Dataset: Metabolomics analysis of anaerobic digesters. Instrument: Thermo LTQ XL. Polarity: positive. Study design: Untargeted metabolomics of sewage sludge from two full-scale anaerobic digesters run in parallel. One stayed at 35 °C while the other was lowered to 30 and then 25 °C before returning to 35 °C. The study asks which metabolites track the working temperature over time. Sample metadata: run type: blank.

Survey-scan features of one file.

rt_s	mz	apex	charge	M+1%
861	183.061	2.7e4	-	-
861	326.068	2.3e4	-	-
861	256.952	1.6e4	-	-
861	66.149	1.2e4	-	-
861	158.002	9.7e3	-	-
862	165.050	2.9e4	-	-
862	268.102	1.8e4	-	-
862	301.008	1.3e4	-	-
862	146.094	1.3e4	-	-
863	507.328	8.4e3	-	-
864	164.106	8.1e4	-	-
864	200.018	4.6e4	-	-
864	107.031	8.9e3	-	-
864	60.045	8.5e3	-	-
865	139.991	1.2e4	-	-
865	259.060	1.2e4	-	-
865	157.997	8.8e3	-	-
865	568.331	8.6e3	-	-
866	165.109	2.9e5	-	-
866	60.057	1.1e4	-	-
868	184.045	6.7e4	-	-
868	104.107	1.3e4	-	-
868	164.096	1.2e4	-	-
868	194.634	1.1e4	-	-
868	164.123	1.1e4	-	-
868	140.004	8.3e3	-	-
868	98.965	8.0e3	-	-
869	164.094	8.0e3	-	-
869	459.352	6.1e3	-	-
870	321.131	1.0e4	-	-
871	158.985	2.2e4	-	-
871	256.950	1.8e4	-	-
871	200.009	1.3e4	-	-
871	198.482	1.2e4	-	-
871	278.054	1.0e4	-	-
871	267.172	9.3e3	-	-
871	199.180	8.0e3	-	-
871	195.122	5.6e3	-	-
872	102.033	1.8e4	-	-
872	218.974	9.7e3	-	-
